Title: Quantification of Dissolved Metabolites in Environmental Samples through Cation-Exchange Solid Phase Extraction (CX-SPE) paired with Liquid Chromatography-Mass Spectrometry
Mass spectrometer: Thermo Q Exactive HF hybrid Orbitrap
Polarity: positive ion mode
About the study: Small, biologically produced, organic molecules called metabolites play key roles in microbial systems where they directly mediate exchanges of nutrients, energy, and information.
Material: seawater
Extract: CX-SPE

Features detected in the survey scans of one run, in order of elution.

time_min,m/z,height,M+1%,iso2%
7.08,521.217,1.6e4,-,-
7.09,371.229,3.0e4,-,-
7.09,212.901,2.7e4,-,-
7.09,179.064,2.3e4,-,-
7.09,170.129,1.8e4,-,-
7.09,286.201,1.8e4,-,-
7.09,252.025,1.5e4,-,-
7.11,142.080,4.6e4,-,-
7.11,126.077,3.9e4,-,-
7.11,178.108,2.0e4,-,-
7.11,85.040,1.7e4,-,-
7.13,319.055,1.5e4,-,-
7.14,102.067,2.3e4,-,-
7.14,352.047,1.9e4,-,-
7.14,164.093,1.9e4,-,-
7.14,318.300,1.8e4,-,-
7.14,151.033,1.5e4,-,-
7.16,118.123,1.1e5,-,-
7.16,208.118,2.7e4,-,-
7.16,103.956,2.0e4,-,-
7.16,176.139,1.9e4,-,-
7.16,120.056,1.7e4,-,-
7.17,156.102,2.1e4,-,-
7.17,139.098,1.6e4,-,-
7.19,105.045,1.0e5,-,-
7.19,181.033,3.3e4,-,-
7.19,226.122,3.3e4,-,-
7.19,113.108,3.0e4,-,-
7.19,229.155,2.7e4,-,-
7.19,153.066,2.3e4,-,-
7.19,198.185,1.9e4,-,-
7.19,140.107,1.9e4,-,-
7.19,317.171,1.7e4,-,-
7.19,88.022,1.5e4,-,-
7.19,209.129,1.4e4,-,-
7.20,98.091,3.5e4,-,-
7.20,340.619,2.7e4,-,-
7.20,84.081,2.1e4,-,-
7.20,268.155,2.1e4,-,-
7.20,379.172,1.9e4,-,-
7.20,163.087,1.7e4,-,-
7.20,326.056,1.6e4,-,-
7.22,169.097,2.5e4,-,-
7.22,222.113,1.9e4,-,-
7.22,179.064,1.5e4,-,-
7.22,191.018,1.5e4,-,-
7.24,590.064,2.0e4,-,-
7.27,245.095,2.0e4,-,-
7.27,237.076,1.7e4,-,-
7.27,84.058,1.5e4,-,-
7.28,136.022,5.3e4,-,-
7.28,369.102,3.3e4,-,-
7.28,114.066,2.5e4,-,-
7.28,551.210,2.4e4,-,-
7.28,523.232,2.0e4,-,-
7.28,335.159,2.0e4,-,-
7.30,128.071,7.4e4,-,-
7.30,410.183,3.0e4,-,-
7.30,338.160,2.6e4,-,-
7.30,207.124,2.2e4,-,-
7.30,117.103,2.1e4,-,-
7.30,512.504,2.1e4,-,-
7.30,179.118,2.0e4,-,-
7.30,108.056,2.0e4,-,-
7.30,349.994,2.0e4,-,-
7.30,136.076,1.9e4,-,-
7.31,126.077,3.7e4,-,-
7.31,412.992,2.6e4,-,-
7.31,275.104,2.4e4,-,-
7.31,224.100,2.3e4,-,-
7.31,90.055,1.9e4,-,-
7.31,167.118,1.9e4,-,-
7.31,352.260,1.5e4,-,-
7.33,453.190,2.3e4,-,-
7.34,68.050,2.2e4,-,-
7.34,416.373,1.7e4,-,-
7.36,139.018,3.0e4,-,-
7.36,208.170,2.4e4,-,-
7.36,123.081,2.2e4,-,-
7.36,151.033,1.8e4,-,-
7.38,116.052,9.0e4,-,-
7.38,350.118,6.6e4,-,-
7.38,86.097,4.1e4,-,-
7.38,714.210,1.9e4,-,-
7.38,120.056,1.8e4,-,-
7.39,233.089,8.4e4,-,-
7.39,249.124,5.6e4,-,-
7.39,430.020,3.3e4,-,-
7.39,229.199,2.6e4,-,-
7.39,294.134,2.3e4,-,-
7.39,98.097,1.9e4,-,-
7.41,134.102,3.6e4,-,-
7.41,126.086,2.5e4,-,-
7.41,226.053,2.5e4,-,-
7.41,162.103,2.2e4,-,-
7.42,294.033,6.2e4,-,-
7.42,227.139,3.2e4,-,-
7.42,252.940,2.9e4,-,-
7.42,407.050,2.5e4,-,-
7.42,335.158,2.1e4,-,-
